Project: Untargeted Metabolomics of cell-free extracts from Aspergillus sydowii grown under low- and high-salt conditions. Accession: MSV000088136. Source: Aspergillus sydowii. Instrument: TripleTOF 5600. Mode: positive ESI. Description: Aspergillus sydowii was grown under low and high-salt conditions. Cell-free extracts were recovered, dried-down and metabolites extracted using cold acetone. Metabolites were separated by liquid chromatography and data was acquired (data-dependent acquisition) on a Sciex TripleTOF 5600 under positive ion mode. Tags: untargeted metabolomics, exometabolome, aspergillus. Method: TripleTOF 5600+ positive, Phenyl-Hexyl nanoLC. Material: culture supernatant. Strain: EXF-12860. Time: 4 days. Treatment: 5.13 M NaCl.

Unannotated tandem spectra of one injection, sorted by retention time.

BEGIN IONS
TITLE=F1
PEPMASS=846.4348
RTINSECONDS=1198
119.0850 64
135.0802 23
281.1366 23
415.2112 100
END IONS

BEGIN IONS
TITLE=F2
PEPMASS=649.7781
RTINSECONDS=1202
119.0837 30
120.0899 9
135.0803 31
175.0240 30
242.0613 34
309.0976 48
319.0373 9
336.0696 37
337.0561 17
349.0358 51
415.2195 21
421.7131 8
469.1258 100
471.1111 11
END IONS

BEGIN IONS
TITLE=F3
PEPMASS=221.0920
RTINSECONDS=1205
57.0712 4
137.0973 3
143.0486 3
153.0914 6
165.0899 10
175.1517 6
193.1025 5
193.1572 22
203.0846 3
203.1497 3
203.1795 5
206.1617 8
219.1413 8
221.0959 100
END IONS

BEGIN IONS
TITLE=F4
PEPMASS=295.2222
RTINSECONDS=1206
125.0944 5
133.0626 9
133.0996 5
135.1197 6
165.0901 6
171.0999 31
189.1290 6
193.1190 6
221.1101 6
239.1109 6
259.2056 11
277.1813 34
277.2147 99
295.2225 100
END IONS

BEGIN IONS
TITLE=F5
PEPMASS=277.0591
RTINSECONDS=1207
117.0733 25
217.1394 100
219.1550 45
END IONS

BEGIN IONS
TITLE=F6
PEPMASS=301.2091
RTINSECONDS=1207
177.0247 14
255.1505 11
255.2051 66
283.0587 19
283.0786 38
283.2094 14
283.2165 6
301.2121 100
END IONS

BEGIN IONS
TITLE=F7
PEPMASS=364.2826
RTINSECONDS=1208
109.1016 6
123.1140 9
264.0450 9
272.0612 13
283.1833 18
319.1779 5
323.0466 100
346.2055 5
364.2866 68
END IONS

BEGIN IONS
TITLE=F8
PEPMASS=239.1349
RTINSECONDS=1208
105.0328 9
133.0651 9
161.0596 100
193.0997 15
203.0846 5
221.0957 58
END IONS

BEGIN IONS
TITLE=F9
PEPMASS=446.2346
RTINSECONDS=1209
124.1102 17
159.0616 20
192.0932 4
207.0256 3
232.1183 39
256.1491 12
256.1681 6
288.1784 18
325.9752 3
341.0210 13
342.0182 42
430.0709 6
430.0969 7
446.2379 100
END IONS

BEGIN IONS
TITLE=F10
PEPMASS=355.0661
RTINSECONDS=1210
73.0465 5
212.1430 11
242.2049 4
266.9989 42
281.0500 9
285.0191 2
297.0650 3
309.0744 3
309.1625 3
319.2649 2
337.2205 9
337.2595 3
339.0150 2
355.0713 100
END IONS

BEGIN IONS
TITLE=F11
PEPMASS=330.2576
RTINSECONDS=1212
97.1038 7
149.0953 5
161.1351 9
165.8959 5
171.1003 15
193.1564 7
210.9374 8
231.2066 5
239.9716 7
272.2650 7
277.2176 68
283.9941 5
295.2264 100
312.1435 5
END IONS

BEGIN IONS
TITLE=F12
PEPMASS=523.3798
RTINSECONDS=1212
57.0363 25
59.0537 12
99.0778 23
115.0732 9
117.0938 5
157.1200 100
201.2206 6
215.1610 6
223.0687 17
282.0640 9
477.2115 15
END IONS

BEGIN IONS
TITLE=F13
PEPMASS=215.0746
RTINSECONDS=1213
98.9752 10
109.1012 15
127.1115 100
129.0034 8
157.0161 19
157.0339 39
158.0306 7
159.0284 7
169.0011 6
174.0167 11
175.0446 6
197.1272 8
197.1517 9
198.0794 19
END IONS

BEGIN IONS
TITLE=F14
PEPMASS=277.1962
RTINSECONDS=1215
91.0553 6
117.0730 24
129.0661 6
217.1413 100
219.1553 62
235.1769 5
END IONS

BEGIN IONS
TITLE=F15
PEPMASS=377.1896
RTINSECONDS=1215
56.0517 10
84.0456 22
114.0565 15
115.0417 9
122.1058 12
123.1147 16
124.0778 8
125.0961 35
140.1209 17
170.1158 100
220.0453 9
304.1161 11
319.2162 8
377.1851 55
END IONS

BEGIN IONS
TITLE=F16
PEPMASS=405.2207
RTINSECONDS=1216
317.1678 17
346.1261 14
405.2251 100
END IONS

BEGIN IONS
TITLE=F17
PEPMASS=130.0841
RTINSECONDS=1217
61.0302 36
89.0612 100
END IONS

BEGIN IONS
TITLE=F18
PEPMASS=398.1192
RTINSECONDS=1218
168.0391 1
213.0281 10
213.0404 7
229.0100 6
306.0284 2
351.1076 5
351.1309 12
352.1377 4
352.1946 1
398.1212 100
END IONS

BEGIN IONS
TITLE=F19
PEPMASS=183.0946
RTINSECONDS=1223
97.9685 18
98.9844 25
105.0339 100
108.9875 7
109.0231 7
127.0148 36
137.0555 26
137.9623 36
138.9714 17
140.9621 8
141.9353 20
141.9578 78
155.0471 87
165.1607 7
END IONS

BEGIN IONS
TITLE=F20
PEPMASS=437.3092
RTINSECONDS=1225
308.1974 27
374.2401 32
392.2499 100
END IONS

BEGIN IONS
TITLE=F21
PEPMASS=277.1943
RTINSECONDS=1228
93.0339 5
117.0725 35
149.0837 7
217.1382 100
219.1542 64
END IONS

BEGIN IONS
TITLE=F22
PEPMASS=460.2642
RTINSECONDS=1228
119.0849 100
135.0790 24
147.0658 12
281.1341 10
281.1447 21
415.2060 64
415.2245 37
460.2699 12
END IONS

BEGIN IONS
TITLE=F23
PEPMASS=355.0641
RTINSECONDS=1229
73.0473 8
225.1540 6
242.2163 10
266.9979 100
267.1791 5
268.9777 5
272.8874 8
281.0474 14
281.1339 11
297.0993 9
309.1911 6
337.1833 10
337.2215 6
339.0321 8
END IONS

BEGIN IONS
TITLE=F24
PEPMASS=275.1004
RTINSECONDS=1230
158.9725 20
160.9854 15
183.1754 28
186.9991 14
188.0099 22
188.9855 28
190.0298 12
211.0013 10
217.1491 18
229.0132 15
229.1385 11
234.0161 11
257.2097 100
275.1023 100
END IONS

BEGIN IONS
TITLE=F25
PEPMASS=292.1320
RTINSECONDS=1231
158.9740 11
160.9895 8
168.0801 3
175.9703 2
183.1716 3
188.0170 3
188.9826 14
189.9911 2
190.0348 3
234.0119 10
234.0278 4
246.1256 15
274.1850 3
292.1325 100
END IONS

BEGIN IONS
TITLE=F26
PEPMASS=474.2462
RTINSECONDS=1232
60.0585 19
103.0577 5
105.0683 80
119.0890 7
121.0645 8
189.0861 11
245.0856 8
309.1355 7
429.1924 100
429.2251 6
429.2543 10
433.8719 8
456.2601 5
474.2447 20
END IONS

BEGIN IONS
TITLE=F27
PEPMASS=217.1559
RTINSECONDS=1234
69.0718 17
71.0516 6
89.0614 10
111.1162 100
117.0668 10
129.0710 33
129.1263 30
147.0839 7
155.0684 24
173.0780 43
187.0913 7
199.0926 12
199.1678 36
215.1185 9
END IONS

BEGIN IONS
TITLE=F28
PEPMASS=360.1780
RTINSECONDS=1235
141.0860 37
149.0596 34
197.0391 10
240.1375 60
254.8696 67
272.2620 58
314.1598 12
314.1723 25
319.1022 100
324.0134 76
325.2310 88
END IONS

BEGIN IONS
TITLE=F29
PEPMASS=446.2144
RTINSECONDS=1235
105.0689 27
341.0089 17
341.0273 13
342.0169 100
429.1863 15
430.0792 27
END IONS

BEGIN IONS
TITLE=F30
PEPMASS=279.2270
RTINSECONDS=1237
149.0220 100
205.0843 10
219.1512 7
279.2299 6
END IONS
